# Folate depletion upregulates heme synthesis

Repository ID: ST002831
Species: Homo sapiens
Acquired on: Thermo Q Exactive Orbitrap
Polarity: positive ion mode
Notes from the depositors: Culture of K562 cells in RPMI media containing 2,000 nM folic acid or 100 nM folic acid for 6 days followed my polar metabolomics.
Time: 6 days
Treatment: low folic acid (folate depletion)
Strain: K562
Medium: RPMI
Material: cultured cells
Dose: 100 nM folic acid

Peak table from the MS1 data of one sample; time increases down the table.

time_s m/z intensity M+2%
567 361.172 1.2e5 -
567 294.082 1.1e5 -
567 420.332 1.1e5 -
568 308.042 2.4e5 -
568 308.020 1.6e5 -
570 162.087 6.1e5 -
570 659.140 5.0e5 -
570 186.160 4.9e5 -
570 186.040 4.3e5 -
570 653.122 3.1e5 -
570 331.002 2.5e5 -
570 267.098 2.3e5 -
570 245.077 2.1e5 -
570 246.097 2.0e5 -
570 120.045 1.6e5 -
570 339.264 1.5e5 -
570 332.078 1.5e5 -
570 433.331 1.2e5 -
570 287.124 1.2e5 -
570 225.040 1.1e5 -
572 637.158 1.2e6 -
572 76.022 1.1e6 -
572 229.082 6.2e5 -
572 291.064 5.5e5 -
572 245.059 4.8e5 -
572 519.180 4.3e5 -
572 290.080 3.7e5 -
572 142.032 3.4e5 -
572 346.038 3.3e5 -
572 77.022 3.0e5 -
572 330.062 2.7e5 -
572 116.017 2.5e5 -
572 386.068 2.3e5 -
572 344.181 1.7e5 -
572 272.088 1.6e5 -
572 370.004 1.5e5 -
572 536.166 1.3e5 -
574 308.106 1.3e6 -
574 162.022 1.0e6 -
574 76.020 3.3e5 -
574 247.093 2.8e5 -
574 246.564 2.1e5 -
574 144.066 1.9e5 -
574 173.056 1.9e5 -
574 660.141 1.7e5 -
574 227.055 1.3e5 -
575 308.054 6.9e5 -
576 252.108 1.0e6 -
576 162.076 6.8e5 -
576 425.044 6.1e5 -
576 384.115 5.1e5 -
576 306.082 4.8e5 -
576 291.083 3.3e5 -
576 185.092 2.6e5 -
576 175.072 2.5e5 -
576 500.095 2.2e5 -
576 761.587 1.9e5 -
576 246.061 1.9e5 -
576 167.082 1.3e5 -
578 298.097 8.9e5 -
578 269.029 6.1e5 -
578 230.066 3.0e5 -
578 287.064 2.1e5 -
580 148.066 9.9e5 -
580 491.158 9.8e5 -
580 86.096 8.0e5 -
580 85.029 3.5e5 -
580 470.144 3.4e5 -
580 215.223 2.5e5 -
582 131.034 8.9e5 -
582 149.058 8.5e5 -
582 154.074 6.8e5 -
582 130.055 6.5e5 -
582 263.050 5.0e5 -
582 131.047 4.3e5 -
582 194.066 3.6e5 -
582 211.057 3.5e5 -
582 333.061 3.1e5 -
582 227.034 2.3e5 -
582 130.090 2.0e5 -
582 320.061 1.7e5 -
584 98.984 8.8e5 -
584 264.047 5.6e5 -
584 148.109 5.1e5 -
584 170.043 4.5e5 -
584 317.083 3.6e5 -
584 238.045 2.7e5 -
584 353.108 2.0e5 -
584 71.073 1.8e5 -
587 116.071 1.0e6 -
587 184.058 9.9e5 -
587 184.061 9.2e5 -
587 198.038 8.6e5 -
587 132.066 8.5e5 -
587 381.104 6.9e5 -
587 389.122 5.4e5 -
587 146.093 2.2e5 -
587 180.087 2.1e5 -
589 280.103 1.1e6 -
589 427.107 1.1e6 -
589 184.008 1.1e6 -
589 222.029 9.9e5 -
589 184.088 7.0e5 -
589 395.161 5.7e5 -
589 323.087 5.0e5 -
589 82.014 3.5e5 -
589 184.055 3.5e5 -
589 284.032 2.3e5 -
591 262.092 5.7e5 -
591 383.094 3.7e5 -
591 208.082 2.3e5 -
591 299.051 2.0e5 -
591 433.331 1.4e5 -
591 338.119 1.2e5 -
593 229.082 4.1e5 -
593 278.087 2.1e5 -
593 388.049 1.9e5 -
593 244.166 1.9e5 -
593 139.056 1.8e5 -
593 184.093 1.6e5 -
593 169.097 1.5e5 -
593 366.067 1.4e5 -
593 332.069 1.4e5 -
595 340.028 7.9e5 -
595 200.056 7.2e5 -
595 197.041 2.5e5 -
595 178.009 2.2e5 -
595 464.098 2.0e5 -
595 279.686 1.6e5 -
595 213.017 1.5e5 -
595 159.077 1.5e5 -
595 246.061 1.4e5 -
595 172.025 1.1e5 -
597 74.024 1.3e6 -
597 173.021 8.8e5 -
597 219.098 4.9e5 -
597 282.119 3.9e5 -
597 358.123 2.3e5 -
597 336.140 1.6e5 -
597 450.019 1.6e5 -
597 365.106 1.6e5 -
597 117.038 1.6e5 -
597 289.052 1.2e5 -
597 441.138 1.0e5 -
599 271.104 7.2e5 -
599 184.085 5.2e5 -
599 227.223 4.1e5 -
599 230.042 3.3e5 -
599 288.071 3.0e5 -
599 184.139 2.9e5 -
599 315.174 2.4e5 -
599 114.055 2.1e5 -
599 214.035 1.8e5 -
599 383.034 1.6e5 -
599 299.087 1.4e5 -
599 266.087 1.3e5 -
599 109.101 1.1e5 -
602 522.137 1.4e6 -
602 310.113 7.1e5 -
602 250.092 6.8e5 -
602 127.061 4.0e5 -
602 417.048 3.0e5 -
602 322.044 3.0e5 -
602 263.087 2.5e5 -
602 292.103 2.4e5 -
602 378.070 2.3e5 -
602 185.056 2.3e5 -
602 328.125 2.3e5 -
602 761.588 2.2e5 -
602 331.002 2.0e5 -
602 233.059 1.9e5 -
602 97.028 1.9e5 -
602 158.154 1.8e5 -
602 245.061 1.8e5 -
602 655.116 1.7e5 -
602 185.092 1.6e5 -
602 402.067 1.5e5 -
602 174.076 1.2e5 -
602 187.127 1.2e5 -
602 320.061 1.1e5 -
602 264.040 1.1e5 -
602 117.070 1.1e5 -
604 361.052 1.3e6 -
604 677.133 7.3e5 -
604 245.077 3.2e5 -
604 431.073 3.0e5 -
604 308.064 2.3e5 -
604 134.081 1.9e5 -
604 699.114 1.9e5 -
604 121.069 1.8e5 -
604 119.086 1.3e5 -
604 248.077 1.3e5 -
604 279.159 1.2e5 -
604 360.150 1.2e5 -
604 277.180 1.0e5 -
604 166.083 1.0e5 -
606 178.071 4.4e5 -
606 112.051 4.2e5 -
606 110.035 4.1e5 -
606 210.061 3.3e5 -
606 270.045 3.0e5 -
606 280.066 2.5e5 -
606 300.084 2.4e5 -
606 261.570 2.4e5 -
606 275.053 2.3e5 -
606 277.151 2.0e5 -
606 348.070 1.9e5 -
606 946.150 1.7e5 -
606 356.130 1.6e5 -
606 550.107 1.5e5 -
606 166.128 1.3e5 -
606 277.103 1.2e5 -
606 180.029 1.0e5 -
606 398.083 1.0e5 -
606 117.066 9.8e4 -
608 215.016 1.5e6 -
608 276.119 1.2e6 -
608 138.055 1.1e6 -
608 216.050 9.7e5 -
608 215.067 9.4e5 -
608 405.010 6.7e5 -
608 476.098 5.7e5 -
608 220.082 4.8e5 -
608 205.082 4.7e5 -
608 166.065 4.7e5 -
608 166.078 4.5e5 -
608 144.066 4.0e5 -
608 259.092 3.1e5 -
608 315.059 3.0e5 -
608 192.087 2.8e5 -
608 168.066 2.7e5 -
608 422.037 2.3e5 -
608 241.155 1.8e5 -
608 273.072 1.5e5 -
608 273.120 1.4e5 -
608 193.035 1.3e5 -
608 126.055 1.3e5 -
608 130.159 1.2e5 -
608 228.232 1.2e5 -
608 192.033 1.0e5 -
610 630.072 7.1e5 -
610 324.059 6.9e5 -
610 615.155 5.3e5 -
610 773.152 3.3e5 -
610 198.040 2.8e5 -
610 274.092 2.2e5 -
610 224.077 1.6e5 -
610 163.133 1.2e5 -
610 166.059 1.1e5 -
612 171.006 3.3e5 -
612 709.329 3.1e5 -
612 652.053 2.4e5 -
612 104.079 1.6e5 -
612 289.067 1.5e5 -
612 164.035 1.5e5 -
612 536.166 1.2e5 -
612 339.121 1.2e5 -
612 240.108 1.2e5 -
615 122.071 1.3e6 -
615 104.111 4.4e5 -
615 104.103 4.3e5 -
615 174.040 4.1e5 -
615 167.068 2.6e5 -
615 187.024 2.1e5 -
615 192.988 1.6e5 -
615 88.076 1.3e5 -
617 88.039 1.3e6 -
617 204.050 1.1e6 -
617 188.053 1.1e6 -
617 162.076 1.1e6 -
617 133.061 1.0e6 -
617 176.056 9.6e5 -
617 106.050 8.8e5 -
617 116.034 7.5e5 -
617 310.113 7.5e5 -
617 86.060 6.7e5 -
617 214.091 6.6e5 -
617 194.085 6.4e5 -
617 114.066 6.2e5 -
617 173.056 5.8e5 -
617 90.055 5.5e5 -
617 185.092 5.2e5 -
617 123.041 4.5e5 -
617 180.087 4.4e5 -
617 215.055 4.1e5 -
617 97.991 3.9e5 -
617 262.103 3.2e5 -
617 171.077 2.9e5 -
617 157.080 2.6e5 -
617 346.048 2.4e5 -
617 201.087 2.1e5 -
617 210.035 2.1e5 -
617 365.113 1.9e5 -
617 86.096 1.9e5 -
617 100.039 1.8e5 -
617 249.108 1.7e5 -
617 113.023 1.7e5 -
617 232.082 1.6e5 -
617 106.086 1.4e5 -
617 222.097 1.4e5 -
617 227.055 1.3e5 -
617 111.056 1.2e5 -
617 214.969 1.1e5 -
617 290.080 1.1e5 -
617 111.008 1.1e5 -
617 214.099 1.1e5 -
617 143.034 1.0e5 -
617 260.053 9.9e4 -
617 167.034 9.8e4 -
619 233.066 5.0e5 -
619 155.045 4.8e5 -
619 260.077 2.6e5 -
619 177.128 2.6e5 -
619 127.050 2.2e5 -
619 868.139 2.1e5 -
619 387.095 1.8e5 -
619 278.124 1.4e5 -
619 182.085 1.2e5 -
619 420.319 1.1e5 -
621 235.093 1.9e5 -
621 255.048 1.6e5 -
621 411.067 1.1e5 -
623 191.067 1.2e6 -
623 349.055 3.8e5 -
623 250.051 2.7e5 -
623 137.046 2.2e5 -
623 365.104 1.7e5 -
623 492.009 1.4e5 -
625 263.013 1.1e6 -
625 112.112 3.4e5 -
625 347.167 1.4e5 -
625 156.029 1.2e5 -
628 213.048 1.5e6 -
628 129.139 1.1e6 -
628 72.081 5.5e5 -
628 229.022 3.8e5 -
628 89.107 3.3e5 -
628 278.987 2.5e5 -
628 236.124 2.3e5 -
628 252.048 2.1e5 -
628 203.223 1.7e5 -
628 184.145 1.3e5 -
630 144.048 9.3e5 -
630 234.077 7.8e5 -
630 164.009 5.2e5 -
630 215.223 3.3e5 -
630 232.141 2.1e5 -
630 305.027 2.0e5 -
630 185.991 1.9e5 -
630 293.084 1.8e5 -
630 120.966 1.1e5 -
632 283.046 2.4e5 -
632 318.080 1.5e5 -
632 304.162 1.2e5 -
632 220.004 1.1e5 -
634 131.118 6.9e5 -
634 161.056 3.2e5 -
634 298.080 2.4e5 -
634 175.072 2.4e5 -
634 307.077 2.3e5 -
634 319.161 1.5e5 -
634 212.056 1.2e5 -
636 296.098 5.6e5 -
636 114.092 4.5e5 -
636 338.077 3.8e5 -
636 509.093 3.6e5 -
636 201.051 3.3e5 -
636 339.264 2.9e5 -
636 186.040 2.5e5 -
636 268.103 2.3e5 -
636 221.077 2.3e5 -
636 207.061 2.2e5 -
636 712.079 2.2e5 -
636 351.140 2.1e5 -
636 712.009 1.8e5 -
636 284.197 1.7e5 -
636 178.071 1.6e5 -
636 184.082 1.4e5 -
636 184.065 1.3e5 -
636 253.008 1.2e5 -
636 664.742 1.2e5 -
636 284.098 1.0e5 -
636 420.332 1.0e5 -
639 314.108 1.2e6 -
639 177.051 1.0e6 -
639 285.072 8.5e5 -
639 390.103 6.7e5 -
639 243.027 6.3e5 -
639 283.019 5.2e5 -
639 244.045 4.9e5 -
639 275.088 3.9e5 -
639 288.071 3.3e5 -
639 618.199 3.2e5 -
639 504.966 2.1e5 -
639 145.050 1.7e5 -
639 285.024 1.5e5 -
639 482.997 1.4e5 -
639 202.035 1.3e5 -
639 328.064 1.3e5 -
639 306.083 1.2e5 -
